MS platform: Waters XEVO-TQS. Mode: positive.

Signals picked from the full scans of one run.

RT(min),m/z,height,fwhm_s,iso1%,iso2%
1.72,169.991,2.5e6,18,-,-
1.72,69.000,2.4e6,10,-,-
1.72,132.849,2.3e6,14,-,-
1.72,128.750,2.3e6,22,-,-
1.75,112.804,3.4e6,29,-,-
1.75,113.061,3.1e6,47,-,-
1.75,410.299,3.0e6,20,-,-
1.75,221.668,2.6e6,16,-,-
1.75,170.119,2.6e6,29,-,-
1.75,117.159,2.4e6,31,-,-
1.75,410.107,2.3e6,14,-,-
1.75,410.620,1.9e6,12,-,-
1.78,111.844,2.9e6,22,-,-
1.78,128.814,2.3e6,24,-,-
1.82,344.159,1.5e7,6,-,-
1.82,111.139,8.2e6,35,-,-
1.82,110.691,7.0e6,47,-,-
1.82,130.608,5.7e6,41,-,-
1.82,68.936,3.8e6,73,-,-
1.82,194.133,3.8e6,90,-,-
1.82,328.280,3.3e6,12,-,-
1.82,88.341,2.9e6,51,-,-
1.82,111.460,2.9e6,20,-,-
1.82,179.084,2.8e6,10,-,-
1.82,393.396,2.1e6,12,-,-
1.82,133.297,1.8e6,33,-,-
1.85,127.982,6.0e6,18,-,-
1.85,128.110,5.3e6,18,-,-
1.85,128.174,4.4e6,45,-,-
1.85,128.238,4.2e6,55,-,-
1.85,128.366,4.1e6,24,-,-
1.85,127.854,4.1e6,16,-,-
1.85,128.302,3.4e6,18,-,-
1.85,101.149,3.2e6,94,-,-
1.85,145.465,3.1e6,20,-,-
1.85,410.235,2.8e6,16,-,-
1.85,128.942,2.8e6,65,-,-
1.85,410.427,2.6e6,29,-,-
1.85,101.277,2.6e6,27,-,-
1.85,129.135,2.5e6,27,-,-
1.85,130.479,2.2e6,12,-,-
1.85,139.061,2.1e6,24,-,-
1.89,131.056,9.8e6,63,-,-
1.89,96.986,3.2e6,22,-,-
1.89,126.317,3.2e6,14,-,-
1.89,454.285,2.5e6,14,-,-
1.89,281.282,2.5e6,16,-,-
1.89,142.967,2.3e6,16,-,-
1.92,111.331,8.1e6,20,-,-
1.92,110.819,6.6e6,63,-,-
1.92,128.046,4.8e6,31,-,-
1.92,112.356,4.3e6,33,-,-
1.92,111.908,3.5e6,53,-,-
1.92,111.972,3.1e6,51,-,-
1.92,110.563,2.5e6,22,-,-
1.92,174.217,2.0e6,14,-,-
1.95,87.060,6.9e6,33,-,-
1.95,86.932,6.5e6,24,-,-
1.95,87.188,5.7e6,41,-,-
1.95,114.277,4.6e6,37,-,-
1.95,112.036,3.4e6,39,-,-
1.95,85.203,3.4e6,63,-,-
1.95,85.139,2.9e6,20,-,-
1.99,86.804,5.2e6,22,-,-
1.99,192.148,4.8e6,10,-,-
1.99,177.547,2.8e6,51,-,-
1.99,177.419,2.5e6,20,-,-
1.99,178.572,2.5e6,80,-,-
1.99,158.208,2.4e6,22,-,-
1.99,181.518,2.2e6,18,-,-
2.02,134.002,4.9e6,10,-,-
2.02,192.212,4.1e6,20,-,-
2.02,192.083,3.9e6,8,-,-
2.02,112.932,3.5e6,65,-,-
2.02,100.957,3.2e6,57,-,-
2.02,125.805,3.0e6,27,-,-
2.02,150.395,2.2e6,71,-,-
2.06,194.325,4.0e6,49,-,-
2.06,194.709,3.8e6,51,-,-
2.06,113.253,3.1e6,69,-,-
2.06,193.748,2.9e6,114,-,-
2.06,99.548,2.9e6,27,-,-
2.06,173.833,2.8e6,18,-,-
2.06,100.445,2.4e6,45,-,-
2.06,171.720,2.3e6,18,-,-
2.06,157.824,1.9e6,18,-,-
2.09,194.005,4.2e6,51,-,-
2.09,194.389,3.6e6,24,-,-
2.09,377.454,2.7e6,16,-,-
2.09,223.717,2.7e6,22,-,-
2.09,174.025,2.5e6,22,-,-
2.09,117.095,2.4e6,49,-,-
2.09,377.070,2.2e6,12,-,-
2.12,377.198,3.3e6,16,-,-
2.12,377.390,2.8e6,16,-,-
2.12,207.132,2.5e6,24,-,-
2.12,376.877,2.0e6,18,-,-
2.16,87.316,6.1e6,29,-,-
2.16,87.124,6.0e6,39,-,-
2.16,113.061,4.4e6,22,-,-
